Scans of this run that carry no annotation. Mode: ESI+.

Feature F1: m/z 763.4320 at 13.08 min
-----
686.9777(18)
707.0254(9)
728.9069(18)
731.8619(8)
737.7120(8)
743.8065(8)
748.0725(27)
748.4209(24)
753.4543(18)
756.7639(18)
756.9594(18)
757.8557(17)
758.0048(20)
760.2778(18)
760.5354(18)
760.6450(22)
761.0835(18)
761.3145(20)
761.4617(12)
763.4305(999)
-----

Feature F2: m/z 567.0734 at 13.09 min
-----
133.0840(10)
155.0667(8)
161.1193(10)
177.1135(16)
199.1226(23)
247.1324(19)
257.8133(16)
265.1787(24)
265.8048(9)
287.6817(16)
288.1644(9)
298.1843(22)
323.8701(14)
331.7040(10)
386.2105(9)
456.2773(13)
463.2770(12)
502.9656(10)
522.4719(10)
529.3118(19)
546.9848(10)
550.5553(10)
559.7986(12)
561.6154(14)
562.3062(22)
563.0878(17)
567.0778(999)
-----

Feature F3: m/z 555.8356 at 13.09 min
-----
80.0518(17)
89.0599(18)
124.0773(14)
133.0869(16)
190.1184(38)
221.1385(49)
244.1561(38)
250.0009(20)
309.1864(12)
323.8597(19)
331.1933(13)
353.2171(21)
361.0865(16)
397.2320(23)
397.4875(10)
441.2730(11)
463.3279(14)
463.7853(21)
499.9749(16)
504.0415(10)
529.3232(21)
539.7870(18)
544.7952(14)
547.1364(10)
550.7993(13)
555.8336(999)
-----

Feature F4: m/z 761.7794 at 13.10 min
-----
133.0868(14)
232.1286(15)
470.4018(14)
639.9998(13)
647.3981(14)
648.3602(11)
677.4117(19)
704.5172(19)
707.4642(18)
738.3082(12)
741.7503(12)
741.8770(12)
752.9221(17)
753.0089(23)
753.3315(14)
754.9037(25)
755.3874(18)
755.4496(26)
756.2961(12)
758.2653(26)
758.4818(23)
758.5220(29)
758.6008(25)
758.7717(22)
759.2841(22)
759.5787(44)
760.0891(22)
761.7786(999)
-----

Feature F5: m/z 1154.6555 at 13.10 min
-----
1025.9717(11)
1052.0442(15)
1123.1544(6)
1132.2738(10)
1137.6584(15)
1147.8751(9)
1151.5680(15)
1154.6544(999)
-----

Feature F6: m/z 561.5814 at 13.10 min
-----
73.0656(13)
102.0653(40)
133.0854(9)
177.1130(9)
178.1154(9)
199.1239(28)
244.1510(18)
272.8319(19)
287.1870(19)
309.1901(7)
324.1735(10)
331.8612(22)
353.2071(8)
353.7103(7)
369.7086(10)
440.2605(8)
463.2668(10)
478.2887(9)
505.4484(12)
513.2889(19)
526.2715(7)
536.9771(11)
549.5432(22)
556.4966(7)
556.5399(7)
556.8395(14)
557.0793(23)
561.5808(999)
-----

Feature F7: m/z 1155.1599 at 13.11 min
-----
1146.9203(8)
1150.5992(10)
1152.7826(9)
1153.1174(10)
1155.1611(999)
-----

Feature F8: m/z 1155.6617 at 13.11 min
-----
1115.2563(8)
1148.9724(8)
1153.7866(27)
1153.8303(21)
1155.6628(999)
-----

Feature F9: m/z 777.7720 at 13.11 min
-----
419.6974(7)
500.8998(8)
583.3716(9)
583.6671(11)
643.1531(17)
753.8318(7)
754.0831(15)
755.9771(16)
756.1072(19)
757.8649(10)
758.7775(17)
763.0891(10)
768.9176(7)
770.4662(17)
770.7598(7)
771.6426(16)
772.6223(17)
773.1218(17)
773.2291(20)
773.4851(9)
774.8824(17)
775.1979(17)
775.2595(8)
775.4557(18)
775.7918(17)
775.9213(17)
777.7735(999)
-----

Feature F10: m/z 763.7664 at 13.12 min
-----
133.0872(14)
463.2628(20)
620.0551(14)
634.6711(11)
636.3206(10)
671.3254(16)
699.3226(29)
700.9934(12)
701.7329(13)
702.9028(12)
703.4455(18)
738.1259(13)
739.1326(14)
747.3527(28)
749.1532(29)
755.2166(29)
756.6722(20)
756.7195(31)
758.2430(28)
758.4308(14)
759.2689(29)
759.5943(28)
761.1425(28)
761.2238(32)
761.5355(29)
761.9125(28)
761.9747(31)
763.7668(999)
-----

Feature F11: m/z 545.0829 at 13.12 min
-----
73.0667(12)
89.0583(16)
133.0861(19)
155.1011(22)
161.1180(13)
221.1402(32)
222.1429(25)
243.1478(27)
250.8249(15)
265.1602(36)
266.0155(11)
310.7350(14)
364.7075(10)
382.8956(16)
397.2413(33)
415.2512(8)
441.2389(11)
442.2743(23)
474.3820(10)
485.2971(22)
496.2922(21)
540.0652(16)
545.0801(999)
-----

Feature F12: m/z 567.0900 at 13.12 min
-----
124.0833(17)
133.0830(13)
155.1005(21)
168.1068(16)
177.1108(31)
212.1292(17)
221.1353(19)
229.8114(21)
243.1534(38)
265.1623(19)
309.1912(27)
353.2224(20)
411.9164(17)
441.2692(21)
485.2904(15)
499.9689(9)
507.3598(10)
518.8171(14)
521.1910(10)
526.8729(15)
529.3124(28)
544.9978(22)
546.1584(17)
558.6680(20)
561.5457(11)
562.0787(14)
567.0911(999)
-----

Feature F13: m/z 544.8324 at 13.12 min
-----
87.0443(8)
133.0857(28)
155.1000(12)
177.1100(38)
190.1165(30)
199.1232(25)
243.1526(45)
265.1639(37)
287.1728(17)
323.8609(12)
327.2017(19)
331.2056(26)
353.2154(20)
375.2303(16)
397.2446(14)
441.2690(22)
500.2849(26)
518.5750(25)
542.7916(10)
544.8310(999)
-----

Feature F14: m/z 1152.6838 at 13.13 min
-----
133.0837(15)
330.1625(6)
929.8222(5)
1052.4281(21)
1089.1801(9)
1128.1239(11)
1147.0403(13)
1148.6116(21)
1149.9441(14)
1150.2222(14)
1151.1747(15)
1152.6803(999)
-----

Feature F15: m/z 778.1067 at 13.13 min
-----
73.0279(11)
96.0865(16)
684.5287(17)
740.4698(21)
757.4399(18)
766.3962(11)
766.5438(17)
766.7681(20)
771.6296(19)
772.6144(21)
772.9890(20)
773.2162(21)
773.9286(20)
774.7202(14)
774.9684(14)
775.7977(20)
776.0762(37)
778.1074(999)
-----

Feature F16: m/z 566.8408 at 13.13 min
-----
133.0842(21)
155.1015(19)
177.1116(21)
199.1243(35)
210.1165(15)
212.1359(9)
215.1378(14)
221.1422(15)
232.1297(16)
243.1494(10)
265.1625(32)
287.1816(10)
309.1903(8)
309.2119(10)
382.6864(10)
397.2436(12)
412.2522(15)
485.2957(12)
546.0853(8)
547.3360(8)
561.8201(16)
562.9904(12)
563.9037(15)
566.8391(999)
-----

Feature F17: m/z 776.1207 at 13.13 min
-----
133.0864(12)
188.1019(12)
279.8128(18)
578.1201(18)
580.1482(13)
657.2472(19)
685.3683(20)
723.3741(18)
755.7590(20)
757.0336(19)
757.4509(19)
758.5832(18)
767.2117(18)
769.7817(11)
771.8157(19)
771.9103(33)
772.1545(19)
772.8551(36)
773.1027(21)
773.3130(28)
773.5515(19)
773.6927(20)
773.8520(20)
773.9876(17)
774.1163(17)
774.4592(24)
774.5953(20)
776.1212(999)
-----

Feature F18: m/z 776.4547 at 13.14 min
-----
59.0485(12)
117.0891(13)
166.0905(14)
210.1087(19)
279.8201(15)
507.2749(15)
552.4426(28)
727.5530(27)
757.5516(28)
762.2320(28)
767.0740(28)
769.1129(28)
769.4569(27)
770.6975(28)
770.7837(12)
771.6661(25)
771.8315(28)
773.1047(28)
773.3977(25)
773.6053(28)
773.9097(28)
774.3388(27)
774.4252(21)
774.5128(28)
774.6012(31)
774.7297(31)
774.8546(31)
776.4546(999)
-----

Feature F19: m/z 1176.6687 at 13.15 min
-----
615.3051(9)
882.5035(5)
1166.0676(6)
1168.1830(20)
1171.8180(5)
1173.7095(6)
1174.2192(22)
1174.7063(20)
1174.9166(20)
1175.0022(19)
1175.1322(20)
1176.6707(999)
-----

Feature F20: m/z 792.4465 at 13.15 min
-----
589.8550(7)
637.5587(11)
718.8652(14)
725.4283(7)
728.7697(13)
735.7161(15)
736.0788(10)
760.9288(7)
763.0414(14)
770.2789(14)
774.3900(9)
776.6800(12)
779.0103(14)
779.2919(14)
784.8539(14)
785.1631(9)
785.4963(13)
786.5542(14)
786.7609(16)
787.4039(12)
788.7014(9)
788.8065(22)
789.4780(14)
789.6346(7)
790.0889(14)
790.5292(16)
790.6819(14)
792.4475(999)
-----

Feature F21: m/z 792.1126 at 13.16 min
-----
89.0570(12)
129.0682(10)
458.3004(10)
544.6467(11)
580.4564(12)
699.2026(17)
722.3929(10)
725.1278(19)
756.4510(22)
761.5239(21)
761.9451(22)
777.0973(22)
777.5324(22)
782.2543(22)
782.4988(24)
784.1978(22)
786.7013(22)
787.1146(22)
787.5141(22)
788.7574(22)
789.6218(22)
789.8635(22)
790.2180(13)
790.2720(28)
790.3345(31)
792.1125(999)
-----

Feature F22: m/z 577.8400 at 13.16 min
-----
74.0707(21)
168.1066(20)
236.1575(14)
243.1470(16)
265.1632(22)
280.1765(21)
287.1770(24)
309.1873(12)
323.8596(14)
332.8734(27)
362.2167(15)
363.9437(11)
368.2222(22)
397.2441(25)
397.7304(12)
432.7341(13)
456.2816(28)
485.7950(12)
515.3090(16)
529.3141(16)
530.0441(14)
551.8347(21)
561.6441(13)
566.8466(12)
573.3447(28)
574.0074(12)
575.9725(15)
577.8409(999)
-----

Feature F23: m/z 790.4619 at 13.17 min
-----
161.1174(18)
616.3522(13)
674.8160(13)
685.0081(18)
720.5873(17)
724.0997(22)
745.0594(22)
753.4773(22)
769.0330(16)
770.2145(23)
770.4513(14)
773.1985(22)
773.8703(21)
778.3480(22)
778.6228(24)
780.2709(19)
781.7761(22)
782.9196(20)
785.0981(19)
785.1492(24)
785.6263(22)
785.8798(22)
786.1887(25)
786.4001(23)
786.7617(22)
788.7788(15)
788.8323(26)
790.4601(999)
-----

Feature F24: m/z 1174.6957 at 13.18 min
-----
107.0507(11)
641.3681(26)
991.7521(34)
992.0018(28)
1151.5861(9)
1159.3877(14)
1162.1064(12)
1164.2694(17)
1165.8304(12)
1169.4774(13)
1171.2336(10)
1172.0635(35)
1174.6954(999)
-----

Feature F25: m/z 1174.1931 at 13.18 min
-----
833.4587(7)
1045.8400(6)
1088.5962(7)
1120.3339(21)
1146.5728(28)
1166.0886(7)
1166.3385(5)
1167.5574(6)
1168.9668(19)
1171.7115(10)
1172.0211(12)
1172.5642(63)
1174.1931(999)
-----

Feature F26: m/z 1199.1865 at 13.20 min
-----
1044.2164(25)
1142.2467(8)
1177.1208(14)
1195.9202(26)
1196.0947(25)
1196.2109(5)
1196.6318(8)
1199.1857(999)
-----

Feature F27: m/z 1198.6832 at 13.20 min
-----
595.6415(8)
872.6134(6)
1040.2716(10)
1077.7595(17)
1107.6902(8)
1194.1208(9)
1195.7827(22)
1196.4205(22)
1196.9523(20)
1198.6832(999)
-----

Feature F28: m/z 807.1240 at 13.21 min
-----
115.0763(14)
219.1388(11)
297.1913(10)
628.2802(5)
733.6783(22)
757.4741(8)
764.3370(21)
786.1103(11)
794.6489(17)
795.7536(21)
797.0981(9)
799.0356(22)
800.1013(8)
801.5474(22)
802.0073(22)
803.1386(13)
804.0474(21)
804.2405(19)
804.3187(24)
804.5652(13)
805.2329(27)
805.3605(24)
805.4396(31)
805.4935(26)
805.5681(18)
807.1229(999)
-----

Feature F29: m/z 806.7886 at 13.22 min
-----
405.2122(9)
490.5813(13)
701.3182(28)
705.3343(29)
751.9134(28)
779.7971(28)
780.3611(24)
785.7864(11)
789.1217(30)
794.0334(29)
800.8040(17)
801.6104(28)
801.7352(32)
801.8064(34)
802.3881(26)
803.2124(30)
804.0892(11)
804.8171(40)
804.9330(31)
805.0060(33)
806.7899(999)
-----

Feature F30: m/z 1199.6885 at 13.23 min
-----
1008.8915(34)
1182.2695(35)
1183.3943(9)
1188.9227(15)
1190.9393(11)
1192.5715(15)
1197.2594(38)
1197.3943(36)
1199.6877(999)
-----

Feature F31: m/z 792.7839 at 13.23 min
-----
431.2921(23)
578.2754(27)
678.8334(43)
689.2032(43)
701.6832(26)
730.6070(42)
739.1760(43)
769.3264(43)
779.9174(42)
780.5556(20)
780.7322(42)
783.7876(28)
784.3305(44)
785.8463(43)
787.7267(49)
787.7951(54)
787.9318(53)
788.5842(48)
789.8549(65)
789.9583(40)
790.5391(58)
790.7211(79)
790.9026(43)
790.9921(52)
791.0835(51)
792.7828(999)
-----

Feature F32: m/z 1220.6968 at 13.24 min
-----
750.0761(6)
903.4533(9)
1103.0485(6)
1108.2842(10)
1116.6287(12)
1151.6854(19)
1203.0725(11)
1210.7548(15)
1213.0170(7)
1215.8424(12)
1216.3279(22)
1216.8545(9)
1217.5768(27)
1217.7028(27)
1217.8199(16)
1218.6322(17)
1218.6989(25)
1218.8191(28)
1218.9767(9)
1220.6991(999)
-----

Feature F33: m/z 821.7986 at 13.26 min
-----
211.0999(13)
289.1644(27)
658.6433(15)
712.6319(28)
733.9138(12)
754.7721(27)
763.8810(18)
783.2636(13)
803.3472(20)
806.7755(19)
807.3471(27)
808.3935(27)
810.8588(48)
812.5247(30)
815.6664(27)
815.9161(25)
816.0714(16)
816.2792(27)
817.6548(27)
817.8268(29)
818.8172(18)
818.9363(26)
819.9461(29)
820.0480(29)
820.1091(32)
820.2573(28)
820.2917(21)
821.7961(999)
-----

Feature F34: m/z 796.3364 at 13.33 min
-----
409.1613(200)
410.1654(144)
411.1602(10)
766.9484(23)
784.0272(23)
785.1007(23)
789.6276(23)
792.7892(23)
794.7830(37)
796.3360(999)
-----

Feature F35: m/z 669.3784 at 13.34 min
-----
282.2039(138)
283.2077(47)
409.1605(292)
410.1637(797)
646.8102(34)
649.3221(49)
661.2708(49)
661.5295(50)
664.3591(37)
666.1127(34)
669.3795(999)
-----

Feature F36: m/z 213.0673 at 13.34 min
-----
56.9645(46)
93.0730(53)
105.0671(31)
110.9755(44)
111.0796(34)
121.0653(62)
153.0392(537)
155.0015(24)
183.0508(29)
191.0502(38)
213.0679(999)
-----

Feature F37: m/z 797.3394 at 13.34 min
-----
73.0273(23)
279.0811(17)
409.1614(125)
410.1653(229)
411.1674(91)
603.2222(15)
743.5390(36)
757.7520(11)
768.1504(34)
768.2399(37)
785.3126(11)
788.2537(36)
788.3698(12)
793.6802(38)
794.2642(37)
794.3333(42)
794.4207(47)
794.9209(31)
795.1212(45)
795.1970(48)
795.3260(37)
797.3383(999)
-----

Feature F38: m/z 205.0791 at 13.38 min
-----
85.0292(287)
85.0525(24)
93.0655(39)
105.0264(130)
121.0630(133)
121.0827(22)
145.0496(182)
145.9634(18)
149.0212(272)
161.0457(63)
162.0576(213)
169.0335(409)
172.9451(116)
172.9867(151)
187.0025(393)
187.0560(175)
189.0439(120)
203.0545(173)
205.0755(999)
-----

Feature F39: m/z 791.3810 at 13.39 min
-----
387.1843(95)
388.1862(90)
404.2061(587)
405.2104(482)
662.3628(46)
748.3730(57)
760.8565(84)
768.3928(85)
777.7279(84)
778.2350(82)
783.4547(90)
784.3994(50)
784.5321(91)
784.9887(84)
786.2904(83)
786.4058(101)
786.5494(93)
787.1586(84)
787.4196(76)
788.0015(95)
788.1877(89)
788.9409(84)
789.0980(99)
789.1676(88)
789.4017(90)
789.4606(111)
789.8243(154)
791.3806(999)
-----

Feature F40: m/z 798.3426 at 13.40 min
-----
81.0342(61)
409.1657(95)
410.1631(79)
411.1679(112)
412.1650(42)
685.7932(91)
733.8173(74)
757.5604(42)
761.0935(85)
771.9165(33)
784.8985(80)
790.9937(90)
791.6704(88)
791.9785(88)
793.0264(83)
793.8881(40)
794.0586(24)
794.1499(92)
794.9594(91)
795.0259(104)
795.2889(99)
795.3373(35)
795.4111(108)
796.1720(76)
796.4816(42)
796.5266(70)
796.7902(90)
798.3422(999)
-----

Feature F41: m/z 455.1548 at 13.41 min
-----
171.1213(12)
229.0668(16)
238.0702(7)
259.8095(15)
323.8604(11)
331.1971(42)
335.0976(11)
435.2123(15)
438.1700(10)
442.4723(10)
455.1540(999)
-----

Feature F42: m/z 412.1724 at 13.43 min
-----
172.0711(28)
275.0659(55)
309.1724(44)
309.2000(78)
358.0280(5)
380.7473(14)
380.9439(7)
394.8859(21)
395.2245(16)
401.2992(16)
412.1716(999)
-----

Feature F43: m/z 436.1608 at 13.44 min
-----
71.9914(9)
228.1965(23)
250.1319(14)
250.1705(41)
391.7227(12)
395.2862(5)
399.0329(10)
404.9801(25)
418.2375(9)
420.2659(20)
436.1615(999)
-----

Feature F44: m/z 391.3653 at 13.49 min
-----
57.0678(10)
71.0855(15)
82.9627(5)
113.1300(15)
149.0231(68)
167.0342(19)
177.1241(12)
261.1474(25)
279.1602(14)
340.9500(14)
343.8573(15)
354.7675(5)
357.2224(13)
358.9184(7)
359.2111(9)
364.6604(7)
367.9871(24)
369.0618(29)
373.1314(6)
374.9847(13)
384.8068(14)
391.3640(999)
-----

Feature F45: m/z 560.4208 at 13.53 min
-----
99.0819(16)
212.1328(30)
243.1518(26)
377.1150(15)
406.2432(9)
436.2227(9)
469.3017(11)
527.3194(5)
528.0429(8)
529.0140(7)
542.8306(11)
544.3313(13)
549.5325(47)
549.6023(18)
549.7010(5)
549.8973(6)
550.8065(50)
557.9700(47)
558.0523(8)
560.4205(999)
-----

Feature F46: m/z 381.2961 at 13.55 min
-----
191.1255(13)
211.1290(27)
261.1530(16)
286.9429(39)
286.9908(5)
333.0460(31)
335.0208(6)
336.8724(25)
348.8628(34)
348.9231(17)
348.9933(22)
349.1173(43)
350.1248(46)
350.6557(6)
363.0469(17)
363.0693(7)
363.2155(17)
381.2955(999)
-----

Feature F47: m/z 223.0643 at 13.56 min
-----
95.0843(28)
128.9454(45)
133.0612(10)
144.0263(21)
175.9552(18)
190.9098(26)
190.9411(58)
191.1019(9)
205.1573(109)
207.0331(65)
209.1489(6)
223.0625(999)
-----

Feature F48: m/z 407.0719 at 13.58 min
-----
295.1513(25)
359.2200(18)
368.2051(30)
389.2686(7)
391.0966(25)
398.1514(18)
407.0728(999)
-----

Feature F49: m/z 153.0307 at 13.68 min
-----
84.9604(121)
88.9516(287)
120.9787(552)
125.0563(93)
135.0195(135)
143.9805(106)
153.0292(999)
-----

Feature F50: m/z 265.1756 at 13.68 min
-----
144.8365(32)
147.0796(300)
215.9432(45)
220.9614(292)
221.1114(276)
232.8902(219)
232.9114(315)
232.9528(319)
233.0236(116)
242.0584(194)
246.9307(25)
265.1776(999)
-----

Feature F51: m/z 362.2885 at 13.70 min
-----
114.0682(43)
256.2627(123)
274.2783(77)
282.2202(21)
282.2589(447)
283.2622(23)
300.2705(92)
318.2753(22)
344.2792(54)
362.2872(999)
-----

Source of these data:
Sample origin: Mus musculus
Mass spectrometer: 6545 Q-TOF LC/MS
Preparation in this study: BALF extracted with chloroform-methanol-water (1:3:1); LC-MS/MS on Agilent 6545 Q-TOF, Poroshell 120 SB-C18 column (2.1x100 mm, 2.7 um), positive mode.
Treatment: LPS ARDS plus IL10 engineered EVs
Health: ARDS model
Material: bronchoalveolar lavage fluid
Extract: chloroform-methanol-water (1:3:1)
Latitude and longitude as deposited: 40.00 N, 83.02 W
Dataset: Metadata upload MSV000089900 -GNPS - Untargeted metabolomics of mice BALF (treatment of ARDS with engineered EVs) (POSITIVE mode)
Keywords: BALF, Mouse, ARDS, Extracellular vesicles
